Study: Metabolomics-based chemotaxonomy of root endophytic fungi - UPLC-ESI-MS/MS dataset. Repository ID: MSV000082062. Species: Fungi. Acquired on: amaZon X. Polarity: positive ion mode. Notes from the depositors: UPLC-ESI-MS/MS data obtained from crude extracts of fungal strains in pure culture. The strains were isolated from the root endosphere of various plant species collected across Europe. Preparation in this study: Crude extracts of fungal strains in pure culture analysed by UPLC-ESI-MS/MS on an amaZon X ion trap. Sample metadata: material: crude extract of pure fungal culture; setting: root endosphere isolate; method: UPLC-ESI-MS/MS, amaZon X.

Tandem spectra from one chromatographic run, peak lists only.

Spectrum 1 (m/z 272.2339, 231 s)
• 154.084	21
• 177.022	11
• 197.928	21
• 201.067	18
• 211.051	33
• 226.115	37
• 227.062	19
• 228.162	56
• 239.053	29
• 245.164	18
• 247.043	18
• 249.003	28
• 252.060	47
• 253.083	100
• 254.073	75
• 254.261	15
• 256.053	13
• 268.950	13

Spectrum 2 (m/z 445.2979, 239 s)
• 133.089	38
• 145.075	43
• 177.052	45
• 189.097	23
• 215.050	27
• 239.044	35
• 243.039	21
• 251.116	28
• 300.012	23
• 356.962	23
• 357.161	49
• 383.061	40
• 386.997	25
• 401.147	65
• 426.064	45
• 427.193	57
• 428.152	44
• 429.164	100

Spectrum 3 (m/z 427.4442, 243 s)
• 201.113	62
• 226.089	42
• 227.068	100
• 228.125	29
• 253.102	62
• 271.132	59
• 281.100	35
• 282.126	44
• 293.101	96
• 300.106	46
• 301.121	27
• 303.131	31
• 305.116	29
• 311.124	57
• 312.171	42
• 367.178	34
• 391.091	29
• 409.125	51

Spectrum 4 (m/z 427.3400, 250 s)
• 201.087	45
• 226.028	61
• 227.074	53
• 261.199	45
• 265.035	43
• 271.104	60
• 275.148	48
• 279.132	51
• 293.158	53
• 294.092	56
• 300.046	41
• 331.109	42
• 349.034	46
• 391.080	45
• 408.123	72
• 409.114	100
• 410.168	64
• 411.106	78

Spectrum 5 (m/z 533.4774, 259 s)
• 177.083	54
• 215.050	31
• 239.136	35
• 283.130	46
• 327.106	59
• 339.116	28
• 383.089	28
• 427.242	30
• 445.018	30
• 445.280	32
• 488.962	34
• 489.221	100
• 490.296	37
• 500.187	27
• 514.131	60
• 515.027	63
• 515.908	27
• 516.146	40

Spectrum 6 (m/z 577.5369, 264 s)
• 177.088	46
• 195.085	21
• 215.058	53
• 239.192	52
• 283.022	22
• 295.134	35
• 327.182	48
• 339.186	42
• 357.098	31
• 383.135	66
• 427.144	21
• 489.187	55
• 489.996	27
• 533.288	100
• 534.432	26
• 558.255	24
• 559.240	39
• 560.163	23

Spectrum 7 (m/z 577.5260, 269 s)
• 176.954	68
• 189.236	38
• 215.036	57
• 221.019	60
• 239.105	40
• 264.919	37
• 327.117	58
• 383.266	48
• 471.195	45
• 489.206	100
• 514.125	52
• 517.081	38
• 533.109	68
• 534.136	67
• 545.991	55
• 557.939	38
• 559.247	68
• 560.214	46

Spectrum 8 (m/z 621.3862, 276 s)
• 177.157	30
• 195.073	32
• 239.072	40
• 323.272	32
• 339.305	31
• 383.144	45
• 386.909	31
• 533.174	75
• 581.984	30
• 584.122	34
• 586.233	38
• 602.190	100
• 602.368	40
• 602.865	47
• 603.304	91
• 603.968	66
• 605.044	62
• 611.272	35

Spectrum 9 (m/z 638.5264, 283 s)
• 355.048	7
• 374.155	3
• 597.010	3
• 602.030	4
• 619.111	14
• 620.139	8
• 621.227	100
• 622.208	22

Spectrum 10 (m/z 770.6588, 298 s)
• 355.111	8
• 357.121	9
• 435.118	11
• 436.137	4
• 471.053	5
• 473.164	6
• 665.267	5
• 673.889	6
• 723.920	5
• 732.998	5
• 734.118	7
• 750.258	5
• 751.171	11
• 752.170	18
• 752.578	5
• 753.300	100
• 754.302	20
• 759.394	5

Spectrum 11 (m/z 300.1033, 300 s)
• 172.096	21
• 217.091	36
• 225.004	24
• 231.040	24
• 239.026	69
• 240.077	33
• 241.086	27
• 242.157	28
• 255.981	29
• 257.131	64
• 258.186	21
• 259.082	29
• 263.026	31
• 273.122	19
• 280.027	91
• 281.088	100
• 281.979	28
• 283.014	21

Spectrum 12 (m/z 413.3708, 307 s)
• 222.824	8
• 258.930	8
• 275.112	14
• 309.090	10
• 317.112	15
• 321.119	9
• 334.993	10
• 354.089	11
• 355.017	13
• 367.213	11
• 371.046	10
• 376.915	8
• 377.158	13
• 380.102	8
• 394.127	17
• 395.157	100
• 396.087	33
• 397.043	13
